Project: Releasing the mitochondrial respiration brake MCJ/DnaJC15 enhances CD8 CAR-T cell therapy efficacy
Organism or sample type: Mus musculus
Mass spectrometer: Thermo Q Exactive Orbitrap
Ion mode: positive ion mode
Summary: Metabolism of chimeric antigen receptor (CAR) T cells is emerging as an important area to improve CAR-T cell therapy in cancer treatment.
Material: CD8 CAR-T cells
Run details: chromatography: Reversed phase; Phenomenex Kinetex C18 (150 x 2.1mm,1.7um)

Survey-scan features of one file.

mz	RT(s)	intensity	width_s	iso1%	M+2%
86.953	179	4.9e5	11	-	-
638.458	179	9.3e4	3	31	-
660.472	179	7.8e4	3	60	-
74.726	179	6.5e4	3	-	-
782.522	179	5.2e4	5	-	-
102.128	179	5.0e5	2	-	-
677.481	179	1.9e5	3	37	8
616.445	180	1.3e5	4	58	-
633.455	180	1.8e5	3	35	9
69.834	180	7.5e4	3	-	-
202.078	180	1.0e6	4	-	-
612.505	180	5.8e4	3	36	-
638.960	180	5.4e4	4	-	-
589.429	180	2.2e5	3	34	7
594.432	181	1.6e5	3	69	-
79.029	181	1.1e5	83	-	-
83.061	181	2.9e5	1	-	-
99.055	181	2.6e5	1	-	-
124.087	181	2.5e5	1	-	-
111.092	181	1.3e5	1	-	-
101.071	181	6.5e4	1	-	-
102.128	181	5.2e5	2	-	-
568.479	181	6.6e4	3	33	-
545.403	181	2.3e5	3	32	7
87.064	181	2.2e5	2	-	-
596.910	181	4.3e4	4	67	-
572.419	182	1.8e5	4	70	-
501.376	182	3.3e5	3	30	6
163.098	182	8.3e4	1	-	-
574.897	182	6.1e4	3	64	-
179.093	182	4.2e4	1	-	-
496.421	183	1.2e6	3	29	5
110.020	183	8.3e5	6	-	-
130.159	183	3.7e5	5	-	-
354.337	183	1.4e5	3	-	-
524.452	183	1.0e5	4	34	-
552.883	183	8.7e4	3	59	-
435.368	183	4.4e4	3	-	-
452.395	183	9.1e5	3	27	-
102.128	183	5.2e5	1	-	-
457.350	183	4.1e5	3	27	-
83.061	183	3.9e5	1	-	-
101.071	183	9.2e4	1	-	-
97.076	183	6.7e4	2	-	-
153.114	183	5.1e4	1	-	-
399.395	183	4.3e4	3	29	-
70.065	183	4.2e4	2	-	-
99.055	183	3.9e5	1	-	-
550.406	183	2.9e5	3	65	-
124.087	183	2.3e5	1	-	-
111.092	183	9.0e4	2	-	-
336.326	183	5.4e4	3	30	-
74.096	184	1.2e6	4	-	-
408.368	184	6.3e5	3	21	-
528.393	184	4.4e5	3	57	-
413.324	184	3.1e5	3	22	-
436.400	184	1.4e5	4	35	-
530.870	184	1.2e5	3	55	-
480.426	184	1.2e5	3	-	-
391.342	184	1.2e5	4	29	-
376.319	184	7.3e4	3	23	-
454.401	184	4.2e4	3	-	-
355.340	184	3.7e4	3	-	-
506.379	184	5.5e5	4	55	-
508.857	184	1.6e5	4	59	-
520.395	185	4.0e4	4	45	-
392.374	185	9.0e4	4	25	-
365.346	185	5.7e4	4	-	-
370.301	185	3.7e4	3	-	-
347.316	186	9.3e4	3	22	-
484.366	186	7.2e5	3	55	-
364.342	186	2.6e5	4	-	-
87.064	186	2.2e5	9	-	-
486.844	186	2.0e5	4	52	-
369.298	186	1.6e5	4	-	-
102.128	186	5.4e5	5	-	-
464.831	186	2.4e5	4	53	-
89.395	186	1.4e5	72	-	-
782.607	186	4.4e4	2	-	-
453.840	186	4.0e4	3	-	-
74.096	187	1.2e6	1	-	-
462.353	187	5.9e5	4	50	-
80.037	187	3.3e5	97	-	-
906.673	187	8.2e4	3	51	-
202.078	187	9.8e5	5	-	-
74.096	187	1.2e6	2	-	-
130.159	187	3.7e5	5	-	-
862.647	188	1.8e5	4	41	16
442.818	188	1.8e5	3	-	-
83.061	188	7.9e5	1	-	-
113.071	188	6.7e5	1	-	-
124.087	188	5.8e5	1	-	-
99.056	188	5.7e5	1	-	-
111.092	188	2.6e5	1	-	-
97.076	188	2.0e5	2	-	-
101.071	188	1.5e5	1	-	-
163.098	188	1.4e5	2	-	-
153.113	188	1.3e5	2	-	-
113.108	188	1.3e5	1	-	-
95.061	188	8.0e4	1	-	-
151.098	188	7.0e4	2	-	-
522.437	188	6.4e4	4	30	-
155.129	188	6.0e4	2	-	-
108.068	188	5.7e4	9	-	-
149.082	188	5.2e4	2	-	-
109.076	188	5.2e4	1	-	-
107.061	188	5.1e4	1	-	-
165.114	188	4.5e4	2	-	-
152.118	188	4.3e4	2	-	-
120.056	188	3.8e4	2	-	-
138.066	188	3.8e4	2	-	-
123.079	188	1.2e5	2	-	-
440.340	188	4.5e4	4	44	-
70.065	188	4.3e4	2	-	-
110.020	188	8.8e5	2	-	-
102.128	188	5.4e5	4	-	-
86.953	189	3.9e5	2	-	-
818.620	189	2.6e5	4	48	13
400.379	189	1.2e5	10	26	-
443.319	189	7.9e4	4	31	-
823.576	189	5.6e4	3	56	25
74.096	189	1.0e6	2	-	-
774.594	190	3.6e5	4	40	-
779.549	190	6.4e4	4	-	-
711.505	190	4.4e4	4	64	-
110.020	190	8.0e5	2	-	-
85.076	191	5.2e5	1	4	-
99.055	191	4.1e5	1	-	-
124.087	191	3.4e5	1	-	-
776.600	191	3.9e4	3	-	-
83.061	191	3.5e5	1	-	-
731.572	191	2.1e5	4	24	-
111.092	191	1.5e5	1	-	-
123.079	191	1.1e5	2	-	-
125.107	191	4.8e4	6	-	-
689.492	191	4.2e4	3	94	-
648.629	191	5.1e4	65	-	-
730.568	192	5.3e5	4	-	-
86.953	192	3.6e5	5	-	-
735.524	192	7.6e4	4	-	-
667.981	192	4.3e4	3	44	-
202.078	192	9.8e5	5	-	-
686.542	192	7.3e5	4	40	-
691.497	192	8.7e4	4	43	12
782.522	193	4.4e4	4	-	-
202.078	193	9.7e5	8	-	-
167.129	193	6.3e4	3	-	-
179.093	193	5.3e4	5	-	-
161.082	193	3.8e4	3	-	-
642.516	193	8.7e5	4	37	-
87.064	193	1.7e5	1	-	-
647.471	193	1.2e5	4	-	-
667.479	193	5.5e4	4	-	-
71.391	193	4.5e4	4	-	-
623.453	194	6.5e4	4	34	-
645.466	194	6.3e4	4	61	-
648.474	194	3.8e4	4	-	-
598.489	194	9.0e5	4	32	8
102.128	194	5.3e5	5	-	-
603.445	194	1.3e5	4	-	-
66.499	194	4.7e4	4	-	-
85.076	194	1.1e6	2	-	-
83.061	194	8.0e5	1	-	-
99.055	194	7.3e5	1	4	-
124.087	194	6.3e5	1	6	-
113.071	194	6.3e5	1	4	-
87.092	194	4.0e5	2	-	-
128.118	194	3.6e5	2	6	-
126.103	194	2.8e5	2	-	-
97.076	194	2.3e5	1	-	-
111.092	194	2.2e5	1	-	-
140.082	194	2.0e5	2	-	-
163.098	194	1.9e5	3	-	-
123.079	194	1.8e5	1	-	-
112.087	194	1.7e5	6	-	-
110.071	194	1.7e5	4	-	-
101.071	194	1.5e5	1	-	-
153.113	194	1.4e5	1	-	-
122.071	194	1.2e5	5	-	-
113.108	194	1.1e5	3	-	-
99.092	194	1.0e5	2	-	-
95.061	194	9.4e4	1	-	-
138.103	194	8.4e4	6	-	-
98.072	194	6.8e4	2	-	-
151.098	194	6.5e4	3	-	-
149.082	194	6.5e4	2	-	-
70.065	194	6.1e4	1	-	-
155.129	194	5.9e4	3	-	-
136.087	194	5.9e4	6	-	-
140.118	194	5.9e4	6	-	-
107.061	194	5.8e4	5	-	-
109.076	194	5.4e4	3	-	-
131.082	194	5.2e4	2	-	-
74.060	194	4.9e4	1	-	-
169.145	194	4.9e4	2	-	-
96.068	194	4.7e4	2	-	-
114.103	194	4.6e4	6	-	-
152.118	194	4.5e4	1	-	-
148.087	194	4.4e4	3	-	-
142.134	194	3.9e4	2	-	-
623.955	195	4.9e4	3	-	-
604.448	195	4.2e4	4	-	-
601.440	195	6.7e4	4	38	-
554.463	196	8.8e5	4	32	6
559.418	196	1.4e5	4	33	-
582.494	196	4.1e4	3	36	-
86.953	196	3.5e5	4	-	-
369.384	196	1.1e5	20	-	-
444.405	196	8.0e4	11	25	-
579.928	196	4.7e4	4	-	-
601.942	196	4.6e4	4	55	-
510.437	197	6.8e5	4	-	-
515.392	197	2.0e5	4	29	7
538.468	197	5.7e4	4	38	-
512.443	197	4.1e4	4	-	-
579.427	197	6.9e4	4	-	-
557.414	197	7.0e4	4	63	-
466.410	198	5.0e5	4	-	-
511.440	198	2.1e5	4	-	-
85.076	198	6.2e5	2	-	-
471.366	198	2.6e5	4	26	-
494.442	198	7.5e4	4	34	-
99.055	198	5.5e5	1	-	-
83.061	198	5.1e5	1	-	-
124.087	198	4.7e5	1	-	-
111.092	198	1.2e5	1	-	-
101.071	198	1.2e5	1	-	-
161.082	198	4.2e4	1	-	-
110.020	199	1.0e6	7	-	-
110.522	199	1.0e5	18	-	-
450.415	199	7.8e4	4	31	-
535.400	199	7.7e4	4	52	-
467.414	199	1.3e5	4	-	-
405.357	199	5.9e4	4	-	-
428.343	199	4.3e4	4	-	-
85.076	200	8.7e5	2	3	-
99.055	200	6.1e5	2	3	-
83.061	200	5.8e5	1	-	-
124.087	200	4.4e5	2	5	-
87.092	200	2.8e5	4	-	-
128.118	200	2.4e5	2	-	-
123.079	200	1.6e5	2	-	-
97.076	200	1.6e5	1	-	-
111.092	200	1.4e5	2	-	-
110.071	200	1.4e5	2	-	-
101.071	200	1.2e5	1	-	-
95.061	200	8.4e4	2	-	-
101.035	200	8.0e4	1	-	-
107.061	200	4.9e4	2	-	-
149.082	200	4.5e4	2	-	-
422.384	200	3.1e5	4	27	-
427.339	200	1.6e5	4	-	-
378.358	200	1.5e5	4	20	-
513.387	200	8.0e4	4	47	-
86.953	200	3.2e5	5	-	-
406.389	201	7.0e4	4	24	-
361.331	201	4.3e4	4	-	-
383.313	201	1.0e5	4	30	-
99.056	202	4.2e5	1	-	-
124.087	202	3.4e5	1	-	-
83.061	202	3.4e5	1	-	-
179.093	202	7.3e4	2	-	-
161.082	202	5.3e4	2	-	-
74.096	202	1.0e6	2	-	-
491.374	203	5.0e4	4	-	-
86.953	203	3.1e5	2	-	-
87.064	203	1.5e5	6	-	-
526.395	204	5.5e4	3	-	-
154.134	204	4.9e4	2	-	-
181.145	204	4.3e4	5	-	-
99.055	204	5.4e5	2	-	-
86.953	205	2.9e5	2	-	-
102.128	205	5.1e5	8	-	-
97.076	205	1.2e5	3	-	-
124.087	205	3.8e5	3	-	-
87.064	206	1.4e5	3	-	-
182.985	206	2.7e5	6	-	-
114.103	206	6.6e4	5	-	-
142.134	206	3.8e4	4	-	-
83.061	207	5.5e5	1	-	-
113.071	207	5.0e5	2	6	-
128.118	207	3.3e5	7	6	-
126.103	207	2.4e5	4	-	-
97.076	207	2.3e5	1	-	-
111.092	207	2.1e5	1	-	-
123.079	207	1.8e5	1	-	-
163.098	207	1.7e5	2	-	-
112.087	207	1.6e5	3	-	-
140.082	207	1.4e5	5	-	-
113.108	207	1.4e5	2	-	-
99.092	207	1.1e5	5	-	-
153.113	207	1.1e5	3	-	-
122.071	207	9.3e4	4	-	-
167.129	207	7.5e4	5	-	-
95.061	207	7.4e4	2	-	-
138.103	207	7.3e4	5	-	-
155.129	207	7.0e4	7	-	-
140.118	207	6.9e4	7	-	-
151.098	207	6.5e4	2	-	-
125.107	207	6.5e4	2	-	-
107.061	207	5.9e4	4	-	-
169.145	207	5.5e4	5	-	-
136.087	207	5.5e4	9	-	-
101.108	207	5.1e4	3	-	-
98.071	207	4.9e4	4	-	-
165.113	207	4.8e4	5	-	-
152.118	207	4.7e4	4	-	-
149.082	207	4.4e4	1	-	-
109.076	207	3.9e4	1	-	-
85.076	207	7.0e5	4	-	-
87.092	207	3.7e5	4	-	-
101.071	207	1.1e5	2	-	-
96.068	207	5.0e4	4	-	-
70.065	207	4.1e4	3	-	-
284.295	207	4.1e4	4	-	-
86.953	208	2.8e5	1	-	-
90.977	208	2.4e5	54	-	-
74.096	208	1.1e6	6	-	-
202.078	208	9.2e5	7	-	-
312.363	208	8.8e4	18	-	-
182.985	209	2.6e5	1	-	-
310.310	209	4.7e4	4	22	-
85.076	210	6.1e5	2	-	-
87.092	210	2.2e5	2	-	-
111.092	210	1.3e5	2	-	-
97.076	210	1.2e5	2	-	-
101.071	210	8.5e4	2	-	-
122.071	210	6.7e4	2	-	-
130.159	210	3.8e5	26	-	-
112.087	210	1.0e5	2	-	-
85.076	212	3.0e5	1	-	-
87.064	212	1.5e5	3	-	-
74.096	212	1.0e6	3	-	-
182.985	212	2.4e5	3	-	-
594.494	212	4.5e4	4	41	-
112.087	213	9.1e4	3	-	-
110.020	214	7.1e5	4	-	-
99.056	214	4.0e5	1	-	-
124.087	214	3.4e5	1	-	-
123.079	214	1.3e5	3	-	-
110.522	214	6.8e4	8	-	-
202.078	214	9.0e5	2	-	-
86.953	214	2.9e5	2	-	-
87.064	214	1.4e5	2	-	-
85.076	215	5.4e5	1	-	-
83.061	215	3.5e5	2	-	-
87.092	215	2.4e5	1	-	-
111.092	215	1.3e5	2	-	-
97.076	215	1.0e5	1	-	-
86.953	216	2.7e5	1	-	-
99.055	217	4.5e5	1	-	-
87.064	217	1.3e5	1	-	-
101.071	217	8.5e4	1	-	-
99.092	217	5.6e4	5	-	-
101.108	217	3.8e4	4	-	-
90.977	217	3.0e5	12	-	-
102.128	217	5.1e5	4	-	-
126.103	218	1.7e5	4	-	-
110.522	218	6.8e4	5	-	-
138.103	218	4.4e4	4	-	-
114.103	218	4.4e4	4	-	-
181.145	218	4.3e4	6	-	-
140.118	218	3.9e4	4	-	-
85.076	218	5.3e5	4	-	-
130.159	218	3.1e5	2	-	-
86.953	218	2.8e5	2	-	-
136.087	218	4.1e4	4	-	-
101.035	218	4.0e4	5	-	-
202.078	218	9.5e5	3	-	-
89.395	219	1.1e5	1	-	-
140.082	219	9.5e4	4	-	-
122.071	219	6.5e4	4	-	-
99.056	219	3.6e5	2	-	-
124.087	219	3.2e5	2	5	-
95.061	219	5.4e4	2	-	-
98.071	219	3.9e4	6	-	-
87.064	220	1.4e5	3	-	-
86.953	220	3.1e5	1	-	-
163.098	221	1.6e5	3	-	-
165.113	221	7.5e4	2	-	-
161.082	221	6.3e4	2	-	-
179.129	221	4.3e4	8	-	-
86.953	221	3.1e5	2	-	-
179.093	222	6.4e4	2	-	-
202.109	222	4.6e4	1	-	-
176.106	222	4.2e4	1	-	-
167.093	222	3.9e4	1	-	-
83.061	223	5.0e5	1	-	-
124.087	223	4.6e5	1	-	-
99.055	223	4.3e5	4	5	-
111.092	223	2.3e5	1	-	-
112.087	223	1.7e5	3	-	-
97.076	223	1.5e5	1	-	-
153.113	223	1.5e5	1	-	-
140.082	223	1.2e5	6	-	-
123.079	223	1.2e5	2	-	-
110.071	223	1.2e5	3	-	-
99.092	223	1.1e5	4	-	-
167.129	223	1.1e5	1	-	-
155.129	223	8.0e4	3	-	-
